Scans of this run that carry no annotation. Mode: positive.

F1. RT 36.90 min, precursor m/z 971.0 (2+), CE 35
strong (>30%): 1120.6 1063.6 953.9 905.2 896.6 878.5 848.7 839.8
medium (5-30%): 1548.9 1420.7 1291.5 1145.5 1121.7 1064.5 1046.4 992.6 991.6 953.3 952.6 951.4 950.1 933.5 931.3 891.0 887.8 879.5 856.9 840.6 831.3 821.4 804.1 783.6 779.5 689.2 672.3 664.3

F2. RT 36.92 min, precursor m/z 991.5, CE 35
strong (>30%): 974.6 973.8 973.0 963.6 878.5
medium (5-30%): 970.8 969.7 962.9 957.8 956.5 955.5 947.6 946.6 945.7 927.4 924.5 892.5 876.7 874.6 862.5 861.5 860.5 854.6 805.6 777.4 765.5 763.6 761.4 692.4 551.3
weak (<5%): 960.0 846.6 779.6 666.3 647.6 438.3

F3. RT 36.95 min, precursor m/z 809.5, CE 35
strong (>30%): 792.2 791.1 737.5 595.5 369.3
medium (5-30%): 799.7 794.7 790.3 789.0 786.5 782.8 781.5 778.4 774.6 773.9 772.9 765.5 764.9 763.9 762.8 750.9 745.6 721.8 716.0 715.0 711.5 710.4 695.5 694.6 693.4 687.1 679.7 678.7 580.4 567.4 441.2

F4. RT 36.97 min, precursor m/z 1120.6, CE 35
strong (>30%): 1103.7 1102.6 1101.9 1092.5 1007.6
medium (5-30%): 1101.3 1100.2 1093.2 1085.7 1084.7 1083.9 1076.6 1075.7 1074.9 1067.8 1021.7 1006.4 1005.6 991.6 990.5 989.5 988.9 983.8 979.6 973.6 934.4 906.7 892.5 890.4 878.6 875.5 861.6 860.4 793.4 765.4 761.4

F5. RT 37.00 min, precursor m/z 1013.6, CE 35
strong (>30%): 995.4 882.4 825.4
medium (5-30%): 998.9 996.5 994.5 986.9 985.5 981.6 977.6 976.5 967.8 953.1 919.8 867.2 864.4 849.4 810.4 807.4 790.6 780.3 754.4 737.6 736.5 726.3 720.4 719.3 712.4 704.5 686.5 667.4 659.2 610.4 609.3 539.2 496.3

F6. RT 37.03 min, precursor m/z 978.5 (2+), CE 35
strong (>30%): 960.6 921.8 913.5
medium (5-30%): 1745.9 1744.8 1548.8 1434.7 1333.8 1106.6 961.5 959.8 956.4 922.7 914.5 912.6 873.0 863.7 750.4 587.4 474.3
weak (<5%): 1549.8 1321.7 1205.5 1135.7 963.0 947.6 873.6 865.2 864.5 862.6 855.6 832.5 751.4 730.2 588.3 346.3

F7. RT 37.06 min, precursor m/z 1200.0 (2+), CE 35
strong (>30%): 1589.9 1588.8 1532.7 1531.5 1330.6 1182.5 1181.8 1126.6 1040.8 1039.5 721.5
medium (5-30%): 1822.8 1736.6 1735.6 1718.8 1660.6 1475.8 1474.7 1417.8 1255.4 1183.4 1178.9 1173.6 1147.6 1143.3 1135.6 1127.5 1108.6 1105.7 1041.7 1013.1 982.5 925.5 868.4 664.5 607.3

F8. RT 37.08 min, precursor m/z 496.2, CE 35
strong (>30%): 478.1 310.2
medium (5-30%): 496.0 479.1 477.1 476.2 468.2 467.4 461.1 459.9 453.1 452.1 451.2 439.1 437.8 349.1 292.1 253.1 247.1
weak (<5%): 487.9 487.0 486.0 458.2 454.3 450.1 432.9 424.0 421.1 417.2 403.1 402.0 382.9 367.0 331.2 293.3 147.1

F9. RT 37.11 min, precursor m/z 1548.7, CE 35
strong (>30%): 1531.8 1530.7
medium (5-30%): 1529.6 1520.6 1514.7 1513.8 1513.1 1504.8 1503.8 1435.7 1432.0 1419.9 1417.6 1403.5 1401.8 1221.6 1120.5 878.3
weak (<5%): 1471.6 1449.8 1420.9 1418.5 1354.3 1338.5 1334.7 1321.1 1307.9 1291.7 1289.2 1249.8 1232.6 1231.5 1035.8 888.2 860.5 821.3

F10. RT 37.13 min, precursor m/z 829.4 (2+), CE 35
strong (>30%): 1013.5 821.0 820.4 812.5 811.8 811.0
medium (5-30%): 1349.6 1331.6 1330.5 1255.5 1145.4 1127.8 1126.6 1014.6 904.3 867.5 866.5 817.2 813.5 809.0 802.6 794.3 793.3 792.7 786.3 783.5 775.0 737.4 735.0 715.1 707.0 628.3 609.3 514.5 496.3 310.2

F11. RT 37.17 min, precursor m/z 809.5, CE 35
strong (>30%): 792.3 791.1 737.5 711.5 595.3 369.3
medium (5-30%): 796.6 790.1 789.0 781.5 780.9 773.9 773.0 772.2 765.6 764.7 750.7 749.7 721.6 714.7 710.4 696.6 695.5 694.6 693.5 678.4 677.1 673.0 666.5 653.5 597.4 580.4 567.4 554.3 441.3 326.2

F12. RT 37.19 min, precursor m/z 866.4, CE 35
strong (>30%): 848.3
medium (5-30%): 847.3 838.5 831.3 829.7 609.3
weak (<5%): 856.6 853.6 851.5 849.5 846.0 844.8 843.8 841.8 839.6 836.3 830.4 822.3 821.4 812.9 811.1 809.0 801.7 794.0 793.2 771.8 751.7 743.8 737.7 720.5 719.4 539.2 353.2 310.1

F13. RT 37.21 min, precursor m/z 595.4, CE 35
strong (>30%): 578.1 577.0 567.4 466.4 369.2
medium (5-30%): 576.1 575.0 559.1 557.2 553.5 552.0 551.1 550.0 548.9 537.1 502.0 501.0 481.1 475.0 473.8 458.9 424.4 366.2 352.3 351.4 341.2
weak (<5%): 586.8 572.6 559.8 558.4 535.5 533.3 482.1 480.3 472.7 365.3

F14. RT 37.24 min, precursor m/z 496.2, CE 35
strong (>30%): 478.1 310.2
medium (5-30%): 479.0 477.2 476.0 468.2 461.2 460.2 453.0 452.1 451.1 417.1 402.1 349.2 292.1 253.1
weak (<5%): 487.6 482.4 467.2 459.5 450.3 449.5 439.1 436.0 424.3 421.2 403.0 394.1 382.2 375.0 367.1 358.8 350.1 331.1 305.0 247.2

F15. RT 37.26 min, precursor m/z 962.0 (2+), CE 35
strong (>30%): 1121.6 1120.6 1045.5 991.5 932.4 905.2 896.7 878.4 849.1 848.3 839.8 803.2
medium (5-30%): 1548.7 1420.6 1291.6 1259.5 1177.6 1144.5 1046.5 992.5 944.5 943.7 933.4 895.9 887.8 879.5 840.6 831.7 830.9 792.2 779.4 775.4 774.8 766.7 689.4 664.4

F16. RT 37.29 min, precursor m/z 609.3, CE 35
strong (>30%): 591.2 590.3
medium (5-30%): 599.5 592.3 589.0 581.3 580.4 574.4 573.2 566.1 565.1 564.4 563.1 549.3 547.1 537.1 522.8 514.9 496.2 495.0 487.0 480.3 463.4 435.2 421.2 350.1 310.2 300.3 293.2 292.3 247.2
weak (<5%): 609.1 550.5 473.1 462.6 417.2

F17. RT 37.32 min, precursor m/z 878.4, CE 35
strong (>30%): 861.4 860.3 850.4 765.4
medium (5-30%): 859.2 843.5 842.8 841.8 834.5 833.4 832.6 831.7 779.5 764.4 763.5 761.4 749.3 692.6 664.5 650.5 551.4
weak (<5%): 862.7 857.7 856.8 846.8 803.7 762.4 748.3 747.3 741.6 666.4 651.5 648.4 647.5 579.3 480.3

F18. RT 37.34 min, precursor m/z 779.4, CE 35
strong (>30%): 762.4 761.4 751.4 666.3 664.4
medium (5-30%): 760.3 758.9 744.5 743.3 742.4 735.5 734.3 733.2 707.5 665.5 649.3 648.4 647.2 646.3 636.3 619.3 591.2 552.4 551.3 534.3 533.4 480.2 437.3
weak (<5%): 748.5 690.5 684.9 656.9 650.4 632.4 409.3 347.3

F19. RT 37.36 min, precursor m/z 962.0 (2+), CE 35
strong (>30%): 1120.5 1045.5 991.6 944.4 932.5 905.1 896.3 879.6 878.5 849.0 848.2 839.8
medium (5-30%): 1548.8 1420.7 1292.6 1291.6 1144.5 1121.6 1046.5 992.7 945.5 933.5 897.2 891.2 888.0 840.6 832.6 831.3 804.3 803.2 779.3 775.2 766.3 689.3 672.4 664.4

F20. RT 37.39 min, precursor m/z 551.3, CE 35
strong (>30%): 534.2 533.1 523.2
medium (5-30%): 541.6 532.4 531.0 516.4 515.2 507.0 506.2 457.0 438.2 437.1 363.0 347.2 252.1
weak (<5%): 519.3 514.0 508.0 505.1 490.8 489.4 488.4 480.4 436.5 429.0 422.4 419.2 414.2 409.2 405.1 381.1 365.3 324.2 267.1 249.1

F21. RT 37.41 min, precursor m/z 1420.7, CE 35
strong (>30%): 1403.6 1402.7 1392.7
medium (5-30%): 1401.7 1391.8 1389.1 1385.7 1384.9 1376.6 1375.6 1374.7 1321.4 1307.6 1291.6 1289.6 1274.6 1273.5 1178.7 1177.9 1121.5 1120.6 1103.4 1079.5 1078.5 1075.6 989.4 961.4 878.6 779.5
weak (<5%): 1387.1 1379.3 1305.7 1231.9 1190.6 1007.5 850.5

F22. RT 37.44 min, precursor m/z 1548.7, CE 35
strong (>30%): 1531.7 1530.7
medium (5-30%): 1529.9 1520.9 1520.1 1514.8 1513.6 1512.7 1505.0 1503.8 1449.6 1435.8 1419.5 1291.6 1249.5 1120.6 1090.5 878.4 860.4
weak (<5%): 1517.1 1470.9 1440.8 1435.2 1420.9 1420.2 1406.0 1402.2 1374.2 1344.7 1334.8 1320.8 1221.3 1103.4 991.5 977.5 851.4

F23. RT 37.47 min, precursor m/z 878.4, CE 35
strong (>30%): 861.5 860.5 859.5 850.6 765.4
medium (5-30%): 857.4 849.9 847.8 843.3 842.1 833.5 832.6 824.0 779.4 764.6 763.6 761.3 749.7 748.8 741.5 692.4 666.4 664.3 651.4 551.3
weak (<5%): 863.1 862.3 858.0 855.8 834.4 831.7 815.7 747.7 650.3 579.3 480.3

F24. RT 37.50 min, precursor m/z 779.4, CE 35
strong (>30%): 762.4 761.4 760.6 751.4 666.4 664.4
medium (5-30%): 759.6 750.6 748.4 744.3 743.2 742.3 735.4 734.5 733.8 732.8 707.4 690.6 685.2 665.7 649.5 648.5 647.4 646.6 642.9 636.5 632.2 631.3 619.3 591.2 551.3 534.4 480.3 437.3
weak (<5%): 758.8 533.2

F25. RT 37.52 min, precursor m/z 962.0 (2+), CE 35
strong (>30%): 1120.6 1045.5 991.5 945.5 944.4 943.3 932.4 905.1 896.4 878.5 846.4 839.7 798.4 703.3 702.2 685.4 684.8 667.3 617.4 572.3 571.3
medium (5-30%): 1121.7 879.5 849.1 848.4 847.5 840.5 815.3 797.6 779.4 770.3 657.3 589.4 526.2 504.4 458.2

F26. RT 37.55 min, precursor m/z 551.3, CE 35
strong (>30%): 534.2 533.3
medium (5-30%): 532.5 531.1 523.4 522.8 516.3 515.0 507.1 506.2 505.1 488.2 457.0 438.2 437.4 436.7 381.1 363.1 347.4 324.2 252.2
weak (<5%): 541.3 519.3 512.8 508.1 489.2 480.1 479.1 471.1 466.2 457.8 446.9 409.2 365.2 306.1 249.0

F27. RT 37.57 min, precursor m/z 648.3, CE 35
strong (>30%): 631.3 630.1 629.2 465.2 432.3
medium (5-30%): 638.6 628.0 620.3 619.3 618.4 614.4 613.1 611.9 610.0 604.5 603.6 601.7 591.4 588.5 586.0 583.8 562.3 553.9 534.2 532.4 527.2 526.2 517.4 474.3 456.4 447.2 437.2 419.5 380.4
weak (<5%): 561.3 321.2

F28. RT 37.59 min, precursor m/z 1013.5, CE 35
strong (>30%): 996.5 995.5 994.8
medium (5-30%): 993.9 986.6 977.5 969.3 967.1 964.7 955.8 939.9 924.9 919.9 918.8 909.2 898.7 891.0 882.5 876.9 867.5 849.4 825.6 824.6 809.9 808.5 737.3 720.5 719.5 712.2 704.3 686.5 609.5 548.4 547.4 539.1 496.4

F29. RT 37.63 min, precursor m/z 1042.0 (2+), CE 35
strong (>30%): 1120.6 997.4 991.6 988.8 962.1 878.4
medium (5-30%): 1809.0 1695.8 1548.8 1548.2 1420.7 1304.5 1291.7 1205.6 1092.5 1024.5 1023.6 1022.8 1013.5 1010.4 980.4 963.3 953.0 947.8 941.1 939.3 905.7 904.9 896.7 896.0 874.5 857.4 848.4 839.7 779.4 664.5

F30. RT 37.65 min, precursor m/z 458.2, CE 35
strong (>30%): 441.2 440.2 439.5 430.3 423.1 415.0 413.1 345.2 344.6 230.1
medium (5-30%): 457.9 438.1 429.6 422.0 414.1 412.2 411.3 395.1 386.1 384.2 373.1 371.3 356.1 355.1 354.2 343.2 342.1 338.1 328.0 326.7 325.2 233.0 229.0 212.0 201.0 183.0

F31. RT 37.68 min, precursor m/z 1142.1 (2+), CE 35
strong (>30%): 1819.9 1818.8 1666.7 1437.7 1125.1 1124.1 1120.2 1029.1 1003.9 969.8 947.3 910.2 846.5
medium (5-30%): 1911.0 1801.6 1667.7 1607.8 1438.7 1346.6 1125.9 1106.0 1093.1 1068.7 1020.2 1012.3 978.8 969.0 961.4 956.1 938.5 891.1 882.4 834.6 825.1 816.8 617.4

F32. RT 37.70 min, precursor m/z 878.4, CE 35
strong (>30%): 861.4 860.5 859.8 850.5 765.3
medium (5-30%): 859.0 843.5 841.9 834.6 833.4 832.6 824.3 779.4 764.2 763.5 761.4 755.8 749.5 747.3 692.6 666.4 664.4 650.4 647.5 579.2 551.3 480.4
weak (<5%): 863.2 858.0 856.9 849.9 831.9 815.5 746.4 724.3 651.3

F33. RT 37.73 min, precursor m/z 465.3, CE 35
strong (>30%): 447.1 437.2
medium (5-30%): 448.2 445.0 429.1 421.2 420.4 419.3 380.2 362.2 352.2 239.3
weak (<5%): 430.2 422.1 405.9 392.3 370.9 366.3 360.9 336.1 328.1 319.0 251.0 221.1 211.2 196.2

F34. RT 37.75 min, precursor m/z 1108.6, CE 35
strong (>30%): 1091.6 1090.5 1089.5 882.4 644.4
medium (5-30%): 1086.0 1080.9 1080.1 1078.4 1076.2 1074.6 1073.4 1072.5 1071.5 1064.7 1063.6 1062.6 1061.8 1056.0 1047.4 1046.3 1023.2 995.6 994.6 993.8 937.5 864.4 823.4 781.3 763.4 643.6 627.5 626.5 610.3 465.4 437.4

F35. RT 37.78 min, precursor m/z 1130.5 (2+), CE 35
strong (>30%): 1568.7 1421.6 1320.7 1174.6 1173.5 1113.2 1112.5 1036.6 965.6 850.5 835.6
medium (5-30%): 1898.9 1897.9 1879.9 1670.9 1669.9 1569.7 1524.7 1523.6 1505.6 1422.5 1410.6 1392.6 1321.7 1295.7 1277.5 1224.6 1207.4 1206.2 1103.8 1051.4 1037.6 1035.9 992.6 935.7 737.4

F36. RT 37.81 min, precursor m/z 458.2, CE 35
strong (>30%): 441.2 440.2 439.4 430.2 415.1 345.0
medium (5-30%): 448.7 431.0 429.2 423.2 422.0 416.3 414.1 413.2 412.2 395.2 386.2 385.2 384.2 373.3 372.7 369.3 368.2 356.2 355.2 351.1 343.2 342.4 328.2 327.4 325.3 233.0 230.0 229.0 209.1 183.0

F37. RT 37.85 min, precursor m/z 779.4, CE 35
strong (>30%): 762.4 761.5 760.7 751.3 666.4
medium (5-30%): 764.2 758.8 757.8 752.4 748.3 744.3 743.6 742.8 737.3 735.7 734.6 733.8 733.0 718.3 715.6 707.5 684.9 665.1 664.3 648.3 647.4 646.4 636.2 631.3 619.4 552.4 551.3 550.6 534.4 480.3 437.3

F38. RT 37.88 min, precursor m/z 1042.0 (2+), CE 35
strong (>30%): 1120.5 1024.6 1023.9 997.8 991.6 988.8 962.3 878.6
medium (5-30%): 1809.8 1808.9 1696.7 1695.7 1548.7 1420.7 1205.5 1121.6 1092.4 1025.4 1023.1 1013.5 1012.0 989.5 980.1 963.4 953.7 927.6 905.7 904.9 897.0 896.2 879.4 878.0 848.6 811.5 779.4 664.4

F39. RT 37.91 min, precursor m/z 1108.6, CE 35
strong (>30%): 1091.6 1090.6 1089.7 1063.5 644.3
medium (5-30%): 1081.2 1080.3 1076.7 1074.4 1073.6 1072.5 1070.2 1064.5 1061.9 1054.3 1044.2 1034.5 1025.7 1020.3 1003.6 995.6 994.5 993.7 985.7 977.4 971.4 937.7 882.2 880.6 879.8 823.5 781.5 763.6 627.3 530.5 465.2

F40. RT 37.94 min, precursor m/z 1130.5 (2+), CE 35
strong (>30%): 1669.7 1421.6 1320.6 1173.6 1112.7 1036.6 850.4
medium (5-30%): 1897.5 1879.8 1798.6 1568.7 1523.6 1505.6 1410.5 1392.5 1295.6 1277.5 1224.5 1206.6 1111.6 1108.8 1103.4 1099.4 1069.3 1066.1 1051.4 992.6 983.8 965.7 935.6 835.4 821.9 803.2 737.3 577.5 573.1

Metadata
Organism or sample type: Homo sapiens
Acquired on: Thermo LTQ XL
Preparation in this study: Sweat pooled, frozen, lyophilized; SDS-PAGE in 2 gels (175 ug peptides or 2 ug protein), slices excised, in-gel digested, reversed-phase nanoLC-MS/MS (Easy-Spray PepMap) on LTQ XL.
Study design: In-gel proteomic characterization of pooled exercise-induced sweat to deepen coverage of the sweat protein content. Pooled sweat was separated on two SDS-PAGE gels with different loading (peptide-based vs protein-based), and gel slices were analysed.
Fraction: gel slice 1
Treatment: exercise on treadmill
Material: sweat
Method: gel loaded with 175ug_Peptide
Data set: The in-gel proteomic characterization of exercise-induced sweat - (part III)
